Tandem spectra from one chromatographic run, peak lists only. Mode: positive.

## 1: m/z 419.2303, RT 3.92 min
83.086=263  125.093=253  157.087=164  171.099=346  213.111=651  227.124=394  231.120=1000  245.139=525  263.118=170  383.203=202  401.213=599  402.221=375  417.221=417  417.266=179

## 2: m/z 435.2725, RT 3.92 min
183.116=33  184.079=38  221.070=32  319.150=60  347.221=29  361.163=32  375.215=32  377.189=38  377.244=46  401.228=74  417.258=33  433.224=115  433.256=231  435.269=1000

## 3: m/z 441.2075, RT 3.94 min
115.074=48  121.065=75  135.084=48  155.135=50  171.118=54  194.122=56  212.105=51  249.149=54  277.093=74  347.177=77  357.255=51  414.239=54  439.229=261  441.209=1000

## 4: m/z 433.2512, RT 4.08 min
133.068=287  163.113=348  172.111=313  189.035=313  192.107=287  212.068=304  217.037=383  267.153=304  309.112=296  321.159=452  375.198=313  377.230=322  417.258=774  431.244=1000

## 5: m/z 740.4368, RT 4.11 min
137.061=131  184.023=126  184.073=1000  213.048=92  245.140=99  308.112=116  350.192=109  407.266=97  679.401=92  737.350=97  737.400=109  738.356=134  738.404=106  740.433=505

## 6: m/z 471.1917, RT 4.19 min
176.081=73  207.137=89  227.054=96  245.070=183  263.078=94  264.090=80  301.092=99  319.089=82  435.284=123  455.225=73  468.267=101  469.246=97  469.280=89  471.188=1000

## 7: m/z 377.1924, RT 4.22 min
107.053=116  109.060=68  128.063=71  165.126=80  225.104=73  247.135=80  306.167=92  329.703=78  341.014=71  343.180=92  357.127=83  369.118=83  375.207=219  377.194=1000

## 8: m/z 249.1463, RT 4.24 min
97.068=65  115.110=113  127.069=85  135.117=72  146.106=82  151.066=106  156.045=65  186.063=89  211.020=116  219.040=72  227.087=116  233.186=78  247.084=68  249.146=1000

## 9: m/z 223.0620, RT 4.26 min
105.069=674  107.086=478  109.103=500  132.026=478  144.040=826  147.032=674  163.084=435  190.994=717  192.013=652  193.095=478  196.978=478  205.158=804  207.035=1000  209.007=913

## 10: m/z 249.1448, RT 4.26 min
99.045=81  109.063=81  121.062=66  122.068=81  125.101=113  143.082=88  149.098=97  151.034=100  152.062=113  163.116=113  178.908=88  206.103=107  207.143=78  249.147=1000

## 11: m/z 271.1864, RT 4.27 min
99.081=82  124.997=139  133.065=68  151.150=68  165.123=68  185.139=96  190.085=101  194.194=93  203.061=76  205.190=107  208.101=85  235.197=98  237.182=104  271.190=1000

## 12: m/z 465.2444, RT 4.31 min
83.053=36  123.041=61  189.135=35  193.024=36  193.131=34  235.150=36  329.164=46  351.190=36  417.168=54  431.275=47  462.282=45  463.229=96  463.273=159  465.246=1000

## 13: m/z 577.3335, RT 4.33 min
83.050=132  149.093=159  151.040=113  151.074=132  193.120=132  205.085=116  226.143=137  228.140=199  360.189=116  520.333=119  557.341=113  574.285=178  575.320=547  577.335=1000

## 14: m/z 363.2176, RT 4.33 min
127.110=97  137.069=101  145.100=104  155.106=91  167.066=208  194.078=94  265.141=167  271.150=126  289.119=97  326.251=107  327.219=123  361.197=94  361.240=104  363.213=1000

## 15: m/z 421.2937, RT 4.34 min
93.076=68  139.080=79  159.110=97  166.121=63  202.085=68  207.138=83  277.134=99  361.202=76  361.230=171  401.266=90  403.295=77  418.105=70  419.242=746  421.291=1000

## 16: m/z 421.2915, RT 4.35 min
87.050=49  177.090=51  193.095=42  219.094=41  241.143=51  308.147=49  327.958=55  361.230=45  362.126=42  387.256=53  403.295=104  419.243=366  419.270=400  421.289=1000

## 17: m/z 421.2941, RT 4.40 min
134.110=61  167.108=64  205.117=58  270.960=72  300.159=66  305.167=84  331.105=58  361.235=135  403.208=56  403.285=69  419.145=55  419.246=506  419.273=422  421.291=1000

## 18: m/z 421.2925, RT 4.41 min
107.052=57  127.111=88  169.134=64  211.087=67  233.112=72  245.119=60  273.168=76  279.146=64  328.129=74  361.231=67  387.242=58  417.156=107  419.243=495  421.291=1000

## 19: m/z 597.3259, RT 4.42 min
121.064=175  167.104=172  257.151=100  303.157=105  309.203=148  346.286=93  351.200=96  379.226=100  590.792=105  594.336=110  594.372=108  595.262=187  595.351=564  597.325=1000

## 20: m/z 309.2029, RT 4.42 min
95.086=62  110.062=62  167.064=105  173.071=61  193.117=103  197.122=64  201.864=61  232.099=68  271.139=57  282.108=59  291.196=164  299.133=61  307.187=116  309.202=1000

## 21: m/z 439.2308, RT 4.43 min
85.064=81  133.057=81  153.090=67  227.166=93  229.158=54  253.099=56  267.132=80  277.170=74  283.153=60  285.030=71  312.123=59  423.275=71  437.251=292  439.229=1000

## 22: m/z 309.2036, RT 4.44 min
135.115=156  147.081=86  161.077=96  209.015=71  211.160=81  216.102=71  220.105=78  228.060=91  241.104=71  259.104=86  265.093=73  267.164=88  307.186=260  309.202=1000

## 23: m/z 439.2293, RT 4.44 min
170.144=41  211.092=47  225.082=46  248.116=40  281.179=58  283.120=43  312.128=78  315.238=48  321.148=41  321.199=40  423.265=59  436.277=109  437.283=100  439.232=1000

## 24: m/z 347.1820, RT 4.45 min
165.095=54  167.119=36  182.034=41  182.110=40  204.114=36  227.128=89  235.095=35  251.204=44  286.184=42  305.148=39  311.212=41  345.182=80  345.241=78  347.181=1000

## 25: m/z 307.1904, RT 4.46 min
95.084=253  105.072=307  107.049=193  123.082=253  133.068=223  135.081=283  143.086=380  205.093=223  217.167=199  261.190=241  269.148=199  291.195=217  305.162=434  307.186=1000

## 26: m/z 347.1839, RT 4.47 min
83.087=23  120.033=23  123.046=21  149.136=26  223.125=25  243.308=24  255.070=28  291.149=23  315.067=22  324.123=21  327.015=23  327.162=39  345.202=51  347.183=1000

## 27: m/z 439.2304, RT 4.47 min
91.037=50  95.084=70  137.101=81  139.112=160  264.164=54  267.117=67  285.027=67  286.168=55  294.117=124  419.244=54  423.118=93  436.277=94  437.263=179  439.231=1000

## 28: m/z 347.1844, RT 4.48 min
93.077=59  156.135=48  170.069=64  183.118=47  226.220=100  244.134=80  249.108=47  293.210=56  311.144=51  337.060=61  345.170=56  345.205=94  345.235=50  347.183=1000

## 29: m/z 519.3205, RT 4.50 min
201.128=82  233.145=84  342.181=96  345.223=101  359.206=90  373.223=143  399.244=105  417.247=88  467.322=94  501.306=141  502.324=120  503.340=103  517.307=671  519.323=1000

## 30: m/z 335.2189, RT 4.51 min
91.057=34  93.070=24  96.088=29  125.096=27  155.110=34  185.132=29  190.069=24  208.105=36  217.166=26  228.098=27  275.063=40  317.208=45  333.206=40  335.221=1000

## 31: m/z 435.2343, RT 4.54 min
193.150=17  197.082=16  209.083=17  223.092=21  229.137=17  233.099=19  233.150=27  251.152=26  263.165=21  321.176=19  415.246=20  433.214=57  433.259=171  435.238=1000

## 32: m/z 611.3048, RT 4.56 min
181.115=161  197.122=128  298.163=115  333.269=115  335.224=161  336.674=140  368.181=109  447.253=119  593.327=155  608.293=185  608.348=131  609.321=489  609.366=268  611.307=1000

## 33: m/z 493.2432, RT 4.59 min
93.071=70  121.065=65  123.043=86  198.086=75  201.093=77  210.149=65  237.109=72  249.108=74  267.124=70  317.191=74  464.764=72  491.258=241  491.296=241  493.241=1000

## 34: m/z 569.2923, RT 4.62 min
177.051=52  241.145=51  251.122=58  339.186=50  351.186=61  353.218=49  381.190=65  395.205=162  423.199=49  566.312=102  566.344=90  566.374=152  567.315=843  569.294=1000

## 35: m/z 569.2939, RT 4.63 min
125.094=34  133.084=36  153.090=52  189.115=34  219.098=38  296.996=32  381.188=53  409.207=35  566.356=98  567.314=1000  569.296=734

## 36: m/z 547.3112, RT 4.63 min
133.064=455  157.085=589  161.094=442  189.110=680  213.108=526  227.127=506  245.138=666  359.208=795  387.236=666  511.281=743  529.299=1000  545.271=481  545.298=692  545.339=987

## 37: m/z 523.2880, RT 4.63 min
123.115=34  143.106=34  151.113=37  223.092=45  226.085=41  319.187=46  333.214=36  343.129=36  475.350=34  488.300=37  520.328=107  521.278=81  521.342=396  523.286=1000

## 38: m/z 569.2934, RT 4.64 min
183.095=39  207.097=31  381.188=35  386.283=31  409.189=32  566.320=43  566.364=72  567.315=1000  567.368=73  569.295=467

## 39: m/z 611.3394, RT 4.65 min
147.118=44  149.097=36  155.069=37  169.106=37  379.161=34  382.134=44  421.226=37  435.232=40  537.304=39  608.319=46  608.382=53  609.300=108  609.325=105  611.341=1000

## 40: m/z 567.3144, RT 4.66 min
207.094=59  227.125=65  254.118=73  264.112=58  286.120=79  307.182=74  365.256=59  378.196=57  385.311=116  447.248=62  564.356=144  565.241=94  565.371=495  567.316=1000

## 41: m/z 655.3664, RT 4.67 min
127.027=42  202.159=35  252.171=42  257.122=35  333.206=42  335.212=41  555.291=39  601.336=36  622.293=46  652.335=48  652.382=50  653.326=113  653.381=39  655.366=1000

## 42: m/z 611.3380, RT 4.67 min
119.084=46  225.121=43  281.135=41  289.142=47  293.166=44  299.147=47  335.212=42  352.217=38  395.239=38  577.150=77  608.423=39  609.284=72  609.338=118  611.340=1000

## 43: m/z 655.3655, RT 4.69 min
333.128=65  335.216=119  343.206=61  355.239=54  377.197=60  430.281=61  473.311=57  652.329=61  652.363=112  653.275=75  653.308=66  653.351=133  653.429=61  655.369=1000

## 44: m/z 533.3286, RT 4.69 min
111.083=385  157.085=294  184.075=326  227.129=508  347.225=353  359.246=401  373.206=326  379.190=294  387.236=438  497.303=449  513.286=348  515.320=412  518.318=305  531.288=1000

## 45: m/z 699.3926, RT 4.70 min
175.110=78  212.144=72  257.175=80  267.162=68  317.192=78  383.218=70  393.200=70  419.204=99  475.231=74  684.356=109  696.321=101  697.336=99  697.397=142  699.394=1000

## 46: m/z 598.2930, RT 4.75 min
125.094=255  227.124=192  277.158=235  379.216=202  387.235=207  409.179=370  409.217=298  437.220=375  442.282=187  579.357=187  583.318=211  595.335=822  596.324=226  598.292=1000

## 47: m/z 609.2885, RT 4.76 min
89.060=75  257.171=87  337.239=131  369.236=83  421.188=74  421.237=87  423.200=77  442.273=74  539.284=83  606.370=72  607.308=154  607.344=226  607.412=72  609.287=1000

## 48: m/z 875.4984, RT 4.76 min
96.058=89  247.091=107  367.197=99  385.192=99  387.129=96  412.206=102  451.234=86  467.305=89  513.785=94  563.322=96  565.357=86  858.487=86  871.595=91  875.499=1000

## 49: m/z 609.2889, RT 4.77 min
145.104=145  155.113=136  182.094=118  341.261=112  351.217=130  353.190=112  391.081=109  425.229=118  488.172=118  606.298=169  606.397=142  607.305=296  607.340=381  609.289=1000

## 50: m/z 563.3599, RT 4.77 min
175.141=114  189.107=103  241.118=87  363.250=107  383.292=991  384.317=127  439.248=90  527.321=116  547.318=92  560.332=142  560.380=98  561.266=221  561.338=773  563.353=1000

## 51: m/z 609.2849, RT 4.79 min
83.085=88  119.083=98  127.076=80  241.054=88  255.139=85  265.130=108  370.248=85  396.246=85  539.295=88  606.365=131  606.407=111  607.302=229  607.342=221  609.287=1000

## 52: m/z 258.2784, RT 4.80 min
83.083=57  85.099=65  119.000=73  135.118=55  143.081=60  165.077=104  174.074=68  193.197=57  199.145=62  221.120=57  235.091=65  239.207=156  241.159=60  258.277=1000

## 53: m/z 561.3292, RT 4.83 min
189.111=234  213.113=336  227.124=284  355.209=301  369.225=356  373.223=1000  387.242=252  401.217=350  415.231=398  525.307=511  543.321=926  544.318=282  559.320=573  561.337=894

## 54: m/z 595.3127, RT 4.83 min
125.093=69  161.097=34  193.122=61  239.134=55  351.164=34  377.191=41  397.228=35  408.215=56  435.195=49  490.292=42  592.343=57  593.331=159  593.339=177  595.311=1000

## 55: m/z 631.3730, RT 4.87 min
227.124=967  245.135=818  265.145=480  319.192=430  387.233=777  425.255=446  441.224=405  471.246=446  475.267=430  595.345=951  615.343=686  628.243=446  628.376=471  629.331=1000

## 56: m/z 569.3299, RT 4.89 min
183.096=41  209.050=28  245.076=42  381.223=160  387.240=36  409.219=192  457.108=25  535.321=27  553.306=26  566.294=26  566.365=33  567.281=158  567.349=107  569.327=1000

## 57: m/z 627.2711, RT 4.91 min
209.049=165  213.109=167  227.128=268  249.062=159  263.081=127  425.257=159  439.159=245  440.165=122  457.175=163  458.182=133  624.031=1000  624.339=144  625.353=764  627.270=880

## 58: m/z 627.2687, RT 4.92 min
167.105=126  213.044=114  227.129=130  439.156=135  458.178=160  542.016=192  611.354=110  623.041=144  624.039=1000  624.313=402  624.379=160  625.302=164  625.356=621  627.265=653

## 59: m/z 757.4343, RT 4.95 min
184.073=289  213.141=111  227.130=161  311.146=121  324.664=114  331.225=107  459.196=107  699.347=138  708.464=161  753.460=121  754.429=171  755.376=191  755.491=195  757.434=1000

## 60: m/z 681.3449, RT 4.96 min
125.091=115  128.951=99  191.103=122  227.120=122  267.121=260  398.771=102  540.219=109  605.343=102  667.408=112  678.401=244  679.341=226  679.380=257  679.420=326  681.345=1000
